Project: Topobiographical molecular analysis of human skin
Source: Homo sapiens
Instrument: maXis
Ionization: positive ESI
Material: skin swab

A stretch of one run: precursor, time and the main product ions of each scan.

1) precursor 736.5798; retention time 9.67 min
<Mz>736.569 735.025 734.519 734.347 734.021 733.600 733.518 733.013 732.683 728.154 698.980 521.403 280.188 277.916 231.195 209.088 173.153 117.091 115.113 115.079 107.968 101.096</Mz>
<y>100.00 8.91 11.36 3.17 31.52 3.99 51.56 29.08 2.66 2.87 3.68 3.07 2.56 2.56 4.50 2.76 6.65 5.94 9.42 2.87 2.66 2.87</y>

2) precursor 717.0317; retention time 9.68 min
<Mz>715.042 714.540 714.038 356.783 347.277 330.240 328.264 327.759 299.242 298.740 291.215 289.236 272.195 270.222 269.717 233.175 231.195 214.154 175.133 173.154 117.091 115.111</Mz>
<y>35.79 92.68 100.00 7.45 9.11 5.92 7.26 18.15 7.71 17.83 8.73 6.56 6.69 6.24 20.70 14.27 31.71 6.37 10.19 48.93 20.76 20.83</y>

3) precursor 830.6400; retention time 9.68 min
<Mz>828.545 444.841 415.316 386.308 385.795 356.784 347.276 330.247 298.743 291.212 289.233 272.192 270.216 243.173 233.174 232.204 231.196 214.155 175.135 173.153 117.089 115.113</Mz>
<y>15.26 17.52 14.69 25.42 14.69 19.78 14.69 19.21 31.63 17.52 35.59 14.69 15.81 17.52 54.22 20.34 32.76 16.95 47.45 100.00 29.38 52.55</y>

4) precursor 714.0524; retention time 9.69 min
<Mz>386.304 385.801 356.781 347.278 328.264 327.761 301.219 298.741 291.215 289.237 272.197 270.219 269.719 233.175 231.195 214.155 175.133 174.156 173.154 117.091 115.112 115.075</Mz>
<y>12.39 11.69 26.18 12.63 10.99 25.79 11.69 35.48 12.16 25.95 20.27 12.47 36.49 29.23 62.59 10.75 14.58 19.88 100.00 31.26 32.88 10.91</y>

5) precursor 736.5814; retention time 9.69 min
<Mz>735.022 734.522 734.023 733.519 733.017 728.556 725.504 724.501 696.441 281.045 233.170 231.195 175.133 173.154 117.090 115.112 101.093</Mz>
<y>12.06 29.66 70.79 100.00 76.44 5.23 5.09 6.68 4.80 4.07 4.36 5.09 4.51 33.56 14.83 8.86 6.54</y>

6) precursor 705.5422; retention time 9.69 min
<Mz>702.547 697.501 657.477 465.340 407.303 365.137 349.264 310.281 309.278 291.216 289.234 261.204 233.176 232.196 231.195 217.183 203.160 175.132 174.158 173.153 117.090 115.111</Mz>
<y>11.88 13.02 14.94 18.77 28.74 14.56 13.02 21.46 34.47 16.48 26.05 14.94 31.03 17.24 51.71 11.88 10.73 26.44 14.56 100.00 22.61 37.55</y>

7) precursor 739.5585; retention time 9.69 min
<Mz>739.550 737.571 737.498 737.070 736.996 736.568 736.494 735.997 735.768 735.500 729.058 728.556 715.569 714.543 714.036 447.286 289.233 269.248 175.132 173.153 117.091 115.113</Mz>
<y>38.84 42.21 6.29 100.00 10.60 81.40 23.68 21.45 2.58 13.53 2.93 2.24 2.41 3.10 4.05 2.93 2.50 2.24 3.70 5.77 5.86 5.17</y>

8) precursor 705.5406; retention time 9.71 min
<Mz>532.389 524.395 465.347 407.300 365.131 349.257 348.276 347.281 309.281 292.220 291.216 290.231 289.238 233.170 232.192 231.196 175.133 174.155 173.153 117.091 115.111 101.098</Mz>
<y>9.01 10.81 9.69 22.74 16.66 15.54 9.91 10.58 9.91 9.46 20.28 9.69 24.33 32.89 9.46 45.26 19.59 9.23 100.00 28.15 38.53 10.81</y>

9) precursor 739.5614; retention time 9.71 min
<Mz>737.909 737.571 737.498 737.402 737.069 737.001 736.569 736.495 735.999 735.495 734.557 728.554 728.044 715.042 714.539 714.044 289.234 231.196 174.157 173.154 117.091 115.111</Mz>
<y>2.33 55.52 4.10 2.05 87.21 11.18 100.00 32.74 25.81 12.09 2.83 3.82 2.62 2.55 3.68 3.82 2.83 2.90 4.24 7.50 5.23 7.00</y>

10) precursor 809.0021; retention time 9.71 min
<Mz>807.060 806.953 805.075 796.571 730.013 729.523 729.017 728.512 728.009 727.843 727.510 727.020 726.537 726.035 725.529 725.031 724.063 723.555 723.032 429.284 173.153 115.115</Mz>
<y>3.74 4.58 3.26 3.38 3.86 4.58 15.08 39.92 90.09 3.74 100.00 3.62 6.39 10.97 32.32 21.84 6.15 3.50 3.14 3.62 4.10 4.22</y>

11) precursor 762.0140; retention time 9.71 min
<Mz>760.245 759.901 759.237 759.062 758.587 753.898 753.543 731.694 729.009 728.514 728.005 727.509 495.998 447.291 437.882 416.792 360.751 342.235 324.873 307.269 289.248 175.126</Mz>
<y>9.51 8.80 14.78 9.86 8.80 9.16 9.86 8.80 39.79 21.48 100.00 85.55 9.51 10.21 8.80 8.80 8.80 9.51 8.10 9.16 8.45 11.97</y>

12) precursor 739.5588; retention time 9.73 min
<Mz>737.988 737.571 737.501 737.069 736.998 736.567 736.497 736.065 735.996 735.494 734.856 728.557 728.051 715.544 389.237 233.178 231.193 175.130 174.156 173.152 117.090 115.111</Mz>
<y>2.45 48.32 5.47 100.00 12.12 96.97 27.83 3.27 28.83 15.26 2.14 3.14 2.45 2.58 2.58 4.02 2.51 2.14 2.07 7.85 6.53 4.52</y>

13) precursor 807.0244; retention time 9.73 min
<Mz>804.573 804.522 804.079 803.970 729.009 728.511 728.008 727.508 727.433 727.030 726.543 726.037 725.533 725.031 724.057 723.551 723.053 722.554 233.172 173.154 157.121 115.113</Mz>
<y>8.33 5.33 8.47 4.51 11.07 35.64 100.00 94.53 5.05 5.74 6.42 29.52 38.79 44.26 6.42 11.61 11.75 10.25 5.33 7.92 4.51 5.47</y>

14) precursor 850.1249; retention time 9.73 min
<Mz>848.596 847.919 847.688 847.648 847.486 846.980 770.499 770.015 769.981 761.494 732.974 729.022 728.502 728.006 727.505 725.024 677.427 259.921 233.175 175.136 173.153 117.089</Mz>
<y>21.24 23.98 19.19 21.91 23.98 16.44 21.91 38.38 26.04 15.75 15.75 20.56 31.51 73.29 100.00 16.44 15.75 15.75 15.75 17.13 63.73 19.19</y>

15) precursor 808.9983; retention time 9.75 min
<Mz>807.458 739.506 729.503 729.008 728.512 728.239 728.010 727.508 727.374 727.043 726.532 726.031 725.529 725.029 724.554 724.058 723.554 429.282 372.240 231.195 173.152 115.110</Mz>
<y>3.93 4.05 8.22 25.51 23.68 3.56 100.00 88.82 4.54 6.26 11.66 24.05 28.71 28.47 3.93 3.44 3.80 3.80 4.29 4.42 5.64 4.91</y>

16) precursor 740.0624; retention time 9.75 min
<Mz>738.503 738.276 738.076 737.990 737.571 737.499 737.070 736.997 736.566 736.496 735.990 735.487 734.891 728.565 714.039 234.178 233.173 231.194 175.136 173.153 117.091 115.075</Mz>
<y>3.22 2.76 19.19 2.53 47.05 6.45 100.00 14.36 54.20 13.35 19.73 3.22 3.15 2.53 3.76 2.61 4.53 3.92 4.30 9.52 6.37 2.46</y>

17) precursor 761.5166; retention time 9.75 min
<Mz>759.574 759.242 758.575 757.215 756.980 729.010 728.512 728.008 727.508 714.537 686.466 580.202 563.392 505.344 455.326 447.301 438.294 385.749 368.266 281.244 240.102 108.081</Mz>
<y>13.42 14.38 15.01 7.99 8.31 11.82 52.39 84.33 100.00 10.86 8.62 8.62 7.67 10.22 8.31 13.42 7.99 7.35 7.35 12.78 7.35 7.35</y>

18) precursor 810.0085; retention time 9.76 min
<Mz>808.452 807.606 806.957 806.544 738.507 729.513 729.014 728.508 728.007 727.507 727.325 726.532 726.029 725.531 725.029 724.482 723.701 699.497 648.095 174.020 173.154 117.092</Mz>
<y>3.53 5.45 7.21 3.83 3.83 5.01 15.61 29.91 79.10 100.00 3.53 11.93 9.42 23.85 19.29 3.53 3.39 3.39 3.68 3.39 7.36 5.45</y>

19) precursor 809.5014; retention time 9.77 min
<Mz>807.551 806.923 806.547 806.436 738.484 736.015 729.524 729.013 728.509 728.008 727.506 726.526 726.033 725.531 725.028 724.071 721.269 491.403 387.304 173.153 117.092 107.967</Mz>
<y>3.85 3.98 7.58 4.72 3.60 3.60 3.73 8.45 36.89 52.93 100.00 8.20 11.68 17.27 24.60 3.48 3.85 3.48 3.48 5.96 9.31 4.85</y>

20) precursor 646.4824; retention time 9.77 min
<Mz>644.812 644.476 644.141 643.828 643.494 643.160 642.823 639.135 638.798 638.469 637.821 637.484 637.151 429.287 298.740 272.196 255.156 243.172 233.174 173.154 117.091 115.113</Mz>
<y>81.15 92.58 100.00 11.08 23.11 30.30 17.33 10.50 17.21 8.37 6.02 20.40 11.68 6.60 7.07 10.97 9.67 11.79 10.26 21.58 12.15 14.98</y>

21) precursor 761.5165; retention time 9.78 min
<Mz>759.566 759.226 758.558 753.897 741.997 735.500 729.013 728.507 728.099 728.010 727.662 727.508 714.016 632.940 281.246 244.173 232.128 224.168 133.084 115.108 107.968 93.072</Mz>
<y>14.76 10.43 8.14 6.11 12.47 9.92 14.76 31.81 6.87 76.07 7.89 100.00 5.60 6.11 10.18 7.38 5.85 5.85 6.62 5.85 6.11 6.11</y>

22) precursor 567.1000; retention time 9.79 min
<Mz>565.430 565.095 563.383 563.063 562.731 561.740 561.413 561.077 560.094 559.763 342.255 311.925 301.713 301.218 298.740 291.217 272.198 247.166 243.176 241.203 231.195 117.089</Mz>
<y>61.33 39.63 55.65 47.16 38.67 74.51 89.63 100.00 67.90 43.40 50.00 35.86 37.75 41.51 35.86 34.91 39.63 49.04 67.90 40.56 39.63 68.89</y>

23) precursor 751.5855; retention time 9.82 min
<Mz>747.872 743.046 716.356 699.129 553.867 509.460 503.362 475.839 431.750 395.241 367.274 348.286 260.919 251.188 233.173 231.197 175.131 173.153 159.135 117.089 115.112 100.081</Mz>
<y>59.53 54.75 57.14 52.36 52.36 54.75 71.45 52.36 71.45 52.36 54.75 54.75 59.53 50.00 73.77 57.14 50.00 71.45 78.55 64.28 100.00 50.00</y>

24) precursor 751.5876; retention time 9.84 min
<Mz>749.488 746.035 732.753 727.488 705.505 552.862 503.353 350.814 336.770 310.897 269.713 265.960 264.276 244.164 233.175 231.203 226.950 173.154 133.103 117.088 116.116 115.076</Mz>
<y>32.60 22.81 22.81 22.81 21.74 26.08 21.74 23.91 25.00 22.81 44.55 22.81 28.25 21.74 26.08 22.81 32.60 100.00 27.17 80.41 22.81 26.08</y>

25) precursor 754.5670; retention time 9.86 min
<Mz>752.574 752.455 752.074 751.571 745.059 744.069 523.366 386.796 356.775 349.266 328.265 289.238 269.716 233.175 232.196 231.195 207.021 175.129 174.154 173.156 117.092 115.112</Mz>
<y>54.39 4.81 89.11 100.00 7.74 6.07 4.81 5.65 5.23 4.81 5.02 4.60 5.23 7.32 7.11 10.88 5.02 9.83 9.20 16.11 8.58 15.89</y>

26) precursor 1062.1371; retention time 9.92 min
<Mz>1020.651 998.227 988.146 971.492 888.297 583.592 570.825 519.068 467.119 456.816 450.861 232.926 151.033 142.117 141.113 112.085 98.071</Mz>
<y>5.22 4.31 4.53 5.22 4.76 5.44 4.31 4.76 4.31 4.31 4.31 4.53 4.31 11.11 100.00 14.97 4.76</y>
